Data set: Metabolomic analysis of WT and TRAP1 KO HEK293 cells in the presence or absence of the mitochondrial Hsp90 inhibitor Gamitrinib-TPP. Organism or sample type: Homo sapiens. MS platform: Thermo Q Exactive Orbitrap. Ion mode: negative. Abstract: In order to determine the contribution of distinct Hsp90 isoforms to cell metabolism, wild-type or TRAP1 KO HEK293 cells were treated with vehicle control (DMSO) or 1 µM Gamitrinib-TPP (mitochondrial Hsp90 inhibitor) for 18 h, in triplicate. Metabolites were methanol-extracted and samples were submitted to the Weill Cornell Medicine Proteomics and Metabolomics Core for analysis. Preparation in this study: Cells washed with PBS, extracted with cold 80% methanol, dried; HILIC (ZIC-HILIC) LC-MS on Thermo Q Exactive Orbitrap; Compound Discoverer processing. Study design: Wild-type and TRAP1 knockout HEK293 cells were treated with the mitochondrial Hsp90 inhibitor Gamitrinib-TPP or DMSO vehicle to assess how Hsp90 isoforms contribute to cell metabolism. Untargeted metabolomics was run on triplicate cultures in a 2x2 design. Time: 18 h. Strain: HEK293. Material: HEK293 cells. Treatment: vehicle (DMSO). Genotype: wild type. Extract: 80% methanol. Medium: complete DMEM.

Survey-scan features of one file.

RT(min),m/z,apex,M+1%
21.17,137.047,1.5e6,-
21.17,110.025,1.4e6,-
21.17,135.031,1.3e6,-
21.17,135.057,1.2e6,-
21.17,182.057,1.2e6,-
21.17,173.047,1.2e6,-
21.17,101.036,1.1e6,-
21.17,107.036,1.1e6,-
21.17,176.047,1.1e6,-
21.17,180.078,1.1e6,-
21.17,170.057,1.1e6,-
21.17,153.031,1.1e6,-
21.17,89.024,1.1e6,-
21.17,105.046,1.1e6,-
21.17,151.063,1.0e6,-
21.17,167.046,1.0e6,-
21.17,168.041,1.0e6,-
21.17,141.067,1.0e6,-
21.17,156.042,1.0e6,-
21.17,149.036,9.7e5,-
21.17,82.041,9.6e5,-
21.17,111.056,9.5e5,-
21.17,132.020,9.0e5,-
21.17,194.057,8.6e5,-
21.17,108.057,8.6e5,-
21.17,117.021,8.6e5,-
21.17,208.073,8.5e5,-
21.17,165.042,8.5e5,-
21.17,168.078,7.7e5,-
21.17,157.062,7.6e5,-
21.17,79.030,7.2e5,-
21.17,162.031,7.2e5,-
21.17,190.062,7.2e5,-
21.17,121.052,7.2e5,-
21.17,203.058,7.1e5,-
21.17,112.052,7.1e5,-
21.17,94.030,7.0e5,-
21.17,181.073,6.9e5,-
21.17,153.067,6.8e5,-
21.17,177.042,6.8e5,-
21.17,135.068,6.7e5,-
21.17,100.040,6.6e5,-
21.17,174.067,6.5e5,-
21.17,207.089,6.5e5,-
21.17,184.073,6.2e5,-
21.17,188.058,6.1e5,-
21.17,209.068,6.1e5,-
21.17,221.068,6.0e5,-
21.17,217.073,5.9e5,-
21.17,81.046,5.8e5,-
21.17,219.089,5.6e5,-
21.17,94.041,5.6e5,-
21.17,159.031,5.4e5,-
21.17,130.051,5.4e5,-
21.17,218.068,5.2e5,-
21.17,195.052,5.1e5,-
21.17,85.041,5.0e5,-
21.21,165.986,2.9e7,-
21.21,75.009,3.6e6,-
21.21,90.010,2.0e6,-
21.21,72.993,9.6e5,-
21.21,100.004,8.8e5,-
21.21,80.002,8.5e5,-
21.21,118.005,6.0e5,-
21.23,112.999,1.0e6,-
21.25,85.004,7.0e6,3
21.25,205.073,1.2e6,-
21.25,196.073,6.3e5,-
